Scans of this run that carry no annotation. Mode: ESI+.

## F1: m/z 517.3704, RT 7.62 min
517.371 ... 100
515.374 ... 7
171.102 ... 4
515.330 ... 4
125.093 ... 4
189.112 ... 3
343.186 ... 3
385.178 ... 3
203.175 ... 3

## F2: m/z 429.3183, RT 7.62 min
429.319 ... 100
324.327 ... 37
311.292 ... 8
325.332 ... 7
283.268 ... 5
427.206 ... 5
385.184 ... 5
357.228 ... 4

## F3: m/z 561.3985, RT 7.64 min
561.398 ... 100
559.319 ... 7
385.182 ... 6
171.103 ... 6
227.126 ... 4
559.357 ... 4
397.215 ... 3
371.242 ... 3
415.232 ... 3
228.129 ... 3
80.948 ... 2
333.164 ... 2
541.329 ... 2
135.079 ... 2

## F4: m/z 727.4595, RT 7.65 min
727.460 ... 100
725.449 ... 10
385.179 ... 5
227.126 ... 5
189.111 ... 3
171.099 ... 3

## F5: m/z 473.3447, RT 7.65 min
473.346 ... 100
123.080 ... 3
111.080 ... 3

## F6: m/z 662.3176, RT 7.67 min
662.317 ... 100
320.140 ... 23
184.074 ... 21
321.143 ... 13
659.292 ... 6
133.085 ... 6
318.121 ... 5
207.102 ... 5
660.293 ... 5
659.399 ... 4
660.339 ... 4
319.136 ... 4
197.080 ... 3

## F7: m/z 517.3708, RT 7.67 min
517.371 ... 100
515.371 ... 8
227.127 ... 8
515.306 ... 6
107.086 ... 5
171.103 ... 5
147.119 ... 4
385.184 ... 4

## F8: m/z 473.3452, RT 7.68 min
473.347 ... 100
149.132 ... 6
64.711 ... 5

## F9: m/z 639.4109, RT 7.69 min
639.411 ... 100
637.394 ... 12
433.319 ... 6
283.261 ... 5
636.394 ... 4
401.224 ... 4

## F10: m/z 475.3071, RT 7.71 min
473.345 ... 100
475.306 ... 77
210.923 ... 7
107.086 ... 6

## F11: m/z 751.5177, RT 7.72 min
751.518 ... 100
749.440 ... 10
227.127 ... 5
593.333 ... 2
748.443 ... 2
281.119 ... 2
713.389 ... 2

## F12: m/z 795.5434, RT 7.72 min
795.544 ... 100
793.442 ... 4
792.474 ... 2

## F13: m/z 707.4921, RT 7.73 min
707.490 ... 100
705.415 ... 3
705.471 ... 2
181.084 ... 1
704.424 ... 1
171.104 ... 1
357.231 ... 1
345.236 ... 1

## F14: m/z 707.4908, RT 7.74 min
707.491 ... 100
705.423 ... 3
705.362 ... 1
125.100 ... 1
245.154 ... 1

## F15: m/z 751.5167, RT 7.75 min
751.518 ... 100
749.448 ... 4
561.348 ... 1
749.370 ... 1
693.410 ... 1
748.504 ... 1

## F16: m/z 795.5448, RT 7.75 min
795.545 ... 100
793.454 ... 4
399.237 ... 1

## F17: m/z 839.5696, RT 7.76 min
839.573 ... 100
837.496 ... 2
837.448 ... 2

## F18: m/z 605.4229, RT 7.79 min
605.423 ... 100
603.375 ... 9
602.214 ... 8
603.213 ... 4

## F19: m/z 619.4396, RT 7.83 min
619.440 ... 100
540.007 ... 91
477.990 ... 34
558.017 ... 29
475.994 ... 22
393.971 ... 20
455.988 ... 17
415.975 ... 12
331.954 ... 10
413.976 ... 10
541.010 ... 7
351.961 ... 7
289.943 ... 7
457.986 ... 5
269.937 ... 5
353.958 ... 4
373.966 ... 4
352.947 ... 4
287.948 ... 4
290.929 ... 4
395.965 ... 3
291.938 ... 3
125.991 ... 3
333.951 ... 3
416.957 ... 3
311.947 ... 3
391.974 ... 3
478.987 ... 3
329.960 ... 3
274.932 ... 3
354.938 ... 2
248.978 ... 2
186.962 ... 2
349.965 ... 2
309.955 ... 2
494.006 ... 2

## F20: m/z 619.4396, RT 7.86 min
619.440 ... 100
540.006 ... 86
477.990 ... 30
558.018 ... 27
475.993 ... 18
393.971 ... 17
455.987 ... 15
413.977 ... 12
415.973 ... 10
331.955 ... 9
351.961 ... 6
541.010 ... 6
457.987 ... 4
289.945 ... 4
269.938 ... 3
290.929 ... 3
287.949 ... 3
329.957 ... 3
559.019 ... 3
373.965 ... 3
411.981 ... 2
353.954 ... 2
395.966 ... 2
291.938 ... 2
478.985 ... 2
125.992 ... 2
371.971 ... 2
245.936 ... 2
416.958 ... 2
333.950 ... 2
292.923 ... 2
311.947 ... 2
349.964 ... 2
496.004 ... 2
267.942 ... 2
391.972 ... 2

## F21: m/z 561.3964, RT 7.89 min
561.398 ... 100
559.326 ... 6
121.100 ... 4
282.276 ... 2

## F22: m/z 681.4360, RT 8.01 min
681.435 ... 100
678.481 ... 28
679.430 ... 19
493.328 ... 5
171.100 ... 4
259.208 ... 4
677.476 ... 4
494.343 ... 4

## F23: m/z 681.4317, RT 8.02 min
681.434 ... 100
678.484 ... 15
679.406 ... 10
679.490 ... 7
677.487 ... 3
493.345 ... 3
133.105 ... 3

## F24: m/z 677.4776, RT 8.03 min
677.478 ... 100
675.404 ... 15
675.470 ... 8
453.335 ... 8
674.473 ... 6
675.358 ... 6
291.155 ... 6
493.329 ... 5
641.328 ... 5

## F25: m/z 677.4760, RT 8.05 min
677.481 ... 100
675.413 ... 12
200.950 ... 8
493.329 ... 6
227.127 ... 4
125.100 ... 4
325.194 ... 4

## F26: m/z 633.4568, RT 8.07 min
633.456 ... 100
631.414 ... 15

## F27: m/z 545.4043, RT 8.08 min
545.402 ... 100
215.125 ... 7
227.128 ... 6
283.262 ... 6
543.334 ... 5
247.128 ... 4
195.137 ... 4
171.100 ... 4

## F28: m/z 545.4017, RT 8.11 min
545.403 ... 100
227.126 ... 9
543.330 ... 8
283.266 ... 4
109.100 ... 4

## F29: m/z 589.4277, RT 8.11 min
589.428 ... 100
587.550 ... 16
558.019 ... 9
587.397 ... 9
169.084 ... 4
586.055 ... 4
587.328 ... 4

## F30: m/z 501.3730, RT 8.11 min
501.378 ... 100
125.099 ... 5

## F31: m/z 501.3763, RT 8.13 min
501.376 ... 100

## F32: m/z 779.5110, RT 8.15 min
779.512 ... 100
777.530 ... 7
777.470 ... 7
413.184 ... 3

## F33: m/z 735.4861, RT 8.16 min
735.486 ... 100
733.467 ... 4
311.086 ... 3
221.115 ... 2
732.437 ... 2
636.352 ... 2

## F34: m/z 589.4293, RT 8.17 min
589.430 ... 100
587.552 ... 20
551.337 ... 19
558.017 ... 10
262.918 ... 7
552.331 ... 6
475.987 ... 4
587.356 ... 4

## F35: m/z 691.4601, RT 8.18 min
691.460 ... 100
689.417 ... 5
228.132 ... 2
688.440 ... 2
216.921 ... 2
433.312 ... 1

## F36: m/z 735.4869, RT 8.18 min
735.483 ... 100
733.472 ... 6
732.422 ... 3
733.420 ... 3
311.086 ... 2

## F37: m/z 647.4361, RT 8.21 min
647.435 ... 100
645.422 ... 3
645.379 ... 3
531.265 ... 3
304.912 ... 2
123.042 ... 2
644.015 ... 2
81.070 ... 1
80.948 ... 1
177.124 ... 1
149.130 ... 1

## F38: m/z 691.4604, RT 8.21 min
691.462 ... 100
184.074 ... 7
689.428 ... 3
211.094 ... 2
397.218 ... 2

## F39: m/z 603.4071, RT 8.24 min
603.409 ... 100
99.048 ... 2
533.267 ... 2
601.345 ... 2
532.269 ... 2

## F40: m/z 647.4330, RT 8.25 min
647.435 ... 100
645.428 ... 11
531.258 ... 6
579.280 ... 4
147.116 ... 3
643.999 ... 3
439.317 ... 3
90.977 ... 3
149.098 ... 3

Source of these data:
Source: Homo sapiens
Mass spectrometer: maXis
Study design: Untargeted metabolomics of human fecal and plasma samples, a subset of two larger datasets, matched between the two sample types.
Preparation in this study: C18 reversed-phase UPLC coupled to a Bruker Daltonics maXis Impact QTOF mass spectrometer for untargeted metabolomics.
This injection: method: C18 RP-UPLC, Bruker maXis Impact
Data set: ONR Fecal match - ONR Plasma match
